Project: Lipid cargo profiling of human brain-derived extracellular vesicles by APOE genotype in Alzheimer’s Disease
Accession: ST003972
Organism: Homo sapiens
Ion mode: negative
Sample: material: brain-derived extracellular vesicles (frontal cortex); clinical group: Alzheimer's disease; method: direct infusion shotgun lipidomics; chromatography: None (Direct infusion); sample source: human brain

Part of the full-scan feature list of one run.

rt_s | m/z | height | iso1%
216 | 558.315 | 2.7e4 | -
216 | 575.949 | 4.4e4 | -
216 | 859.936 | 2.6e4 | -
217 | 610.453 | 4.0e4 | -
217 | 590.953 | 3.5e4 | -
218 | 743.443 | 3.2e4 | -
218 | 827.307 | 2.7e4 | -
218 | 941.924 | 2.3e4 | -
219 | 677.493 | 2.8e4 | -
219 | 552.960 | 2.2e4 | -
219 | 790.539 | 8.4e4 | -
222 | 804.541 | 7.6e4 | -
222 | 821.519 | 5.1e4 | -
222 | 975.925 | 4.7e4 | -
222 | 863.615 | 4.3e4 | -
222 | 594.380 | 4.1e4 | -
222 | 935.672 | 3.8e4 | -
222 | 720.862 | 3.8e4 | -
222 | 856.500 | 3.0e4 | -
222 | 888.569 | 9.4e4 | -
222 | 763.555 | 8.7e4 | -
222 | 759.520 | 8.6e4 | -
222 | 602.521 | 8.3e4 | -
222 | 826.518 | 8.3e4 | -
222 | 918.665 | 8.0e4 | -
222 | 892.536 | 7.5e4 | -
222 | 700.503 | 7.1e4 | -
222 | 818.584 | 7.0e4 | -
222 | 780.570 | 6.9e4 | -
222 | 760.950 | 6.2e4 | -
222 | 783.539 | 5.8e4 | -
222 | 955.542 | 5.5e4 | -
222 | 803.529 | 5.3e4 | -
222 | 922.659 | 5.0e4 | -
222 | 808.529 | 4.9e4 | -
222 | 949.532 | 4.7e4 | -
222 | 832.516 | 4.4e4 | -
222 | 756.520 | 4.3e4 | -
222 | 875.614 | 4.2e4 | -
222 | 856.537 | 4.1e4 | -
222 | 660.450 | 4.0e4 | -
222 | 589.499 | 4.0e4 | -
222 | 827.565 | 3.9e4 | -
222 | 799.534 | 3.8e4 | -
222 | 602.177 | 3.7e4 | -
222 | 755.544 | 3.4e4 | -
222 | 819.538 | 3.4e4 | -
222 | 740.013 | 3.1e4 | -
222 | 603.478 | 2.9e4 | -
223 | 574.480 | 8.3e4 | -
223 | 696.609 | 7.6e4 | -
223 | 822.564 | 7.5e4 | 39
223 | 754.577 | 5.9e4 | -
223 | 711.982 | 5.3e4 | -
223 | 861.664 | 5.0e4 | -
223 | 818.630 | 4.5e4 | -
223 | 934.946 | 4.3e4 | -
223 | 915.646 | 4.2e4 | -
223 | 773.555 | 3.6e4 | -
223 | 868.608 | 3.4e4 | -
223 | 619.417 | 9.1e4 | 74
223 | 850.562 | 7.8e4 | -
223 | 748.502 | 6.0e4 | -
223 | 778.518 | 5.3e4 | -
223 | 859.537 | 5.2e4 | -
223 | 715.005 | 4.2e4 | -
223 | 721.505 | 3.7e4 | -
223 | 867.523 | 3.7e4 | -
223 | 836.947 | 3.7e4 | -
223 | 696.375 | 3.5e4 | -
223 | 795.599 | 3.4e4 | -
223 | 838.526 | 3.4e4 | -
223 | 648.353 | 3.2e4 | -
223 | 866.661 | 3.2e4 | -
223 | 939.839 | 3.2e4 | -
223 | 868.537 | 3.1e4 | -
223 | 764.539 | 3.0e4 | -
223 | 599.530 | 2.7e4 | -
224 | 918.670 | 7.8e4 | -
224 | 798.532 | 6.3e4 | -
224 | 744.521 | 5.7e4 | -
224 | 736.990 | 4.7e4 | -
224 | 764.561 | 4.5e4 | -
224 | 742.499 | 4.2e4 | -
224 | 860.675 | 4.1e4 | -
224 | 608.287 | 4.1e4 | -
224 | 875.679 | 3.8e4 | -
224 | 608.322 | 3.7e4 | -
224 | 752.502 | 3.6e4 | -
227 | 653.388 | 2.0e4 | -
228 | 827.567 | 4.4e4 | -
228 | 781.523 | 3.4e4 | -
228 | 736.407 | 3.2e4 | -
228 | 910.941 | 3.1e4 | -
228 | 827.495 | 3.0e4 | -
228 | 878.668 | 2.9e4 | -
228 | 676.950 | 2.9e4 | -
228 | 608.287 | 2.9e4 | -
228 | 949.569 | 2.8e4 | -
229 | 724.531 | 2.8e4 | -
230 | 821.860 | 3.3e4 | -
231 | 643.450 | 3.6e4 | -
231 | 580.966 | 3.0e4 | -
231 | 819.538 | 2.9e4 | -
231 | 567.952 | 2.3e4 | -
231 | 624.956 | 2.2e4 | -
231 | 560.456 | 2.2e4 | -
232 | 836.947 | 3.9e4 | -
232 | 726.948 | 2.9e4 | -
233 | 788.584 | 2.9e4 | -
233 | 877.630 | 6.4e4 | -
233 | 850.649 | 4.7e4 | -
233 | 830.557 | 4.4e4 | -
233 | 935.672 | 3.6e4 | -
233 | 668.380 | 3.4e4 | -
233 | 867.523 | 3.1e4 | -
233 | 914.543 | 2.5e4 | -
234 | 770.955 | 4.6e4 | -
234 | 854.523 | 4.5e4 | -
234 | 918.546 | 4.3e4 | -
234 | 674.369 | 4.3e4 | -
234 | 838.395 | 4.0e4 | -
234 | 761.556 | 4.0e4 | -
234 | 722.515 | 3.8e4 | -
234 | 838.526 | 3.8e4 | -
234 | 841.538 | 3.5e4 | -
234 | 703.522 | 2.9e4 | -
234 | 866.661 | 3.0e4 | -
235 | 949.532 | 5.3e4 | -
235 | 875.615 | 4.0e4 | -
235 | 975.785 | 3.5e4 | -
235 | 805.524 | 3.2e4 | -
235 | 727.493 | 3.2e4 | -
235 | 724.531 | 2.9e4 | -
235 | 846.531 | 2.7e4 | -
236 | 693.473 | 9.4e4 | -
236 | 918.668 | 8.3e4 | -
236 | 898.511 | 7.3e4 | -
236 | 714.303 | 7.3e4 | -
236 | 852.508 | 7.1e4 | -
236 | 664.349 | 4.8e4 | -
236 | 694.396 | 4.6e4 | -
236 | 868.537 | 4.1e4 | -
236 | 845.539 | 4.0e4 | -
236 | 756.520 | 4.0e4 | -
236 | 606.379 | 3.8e4 | -
236 | 823.567 | 3.8e4 | -
236 | 664.385 | 3.6e4 | -
236 | 872.531 | 3.6e4 | -
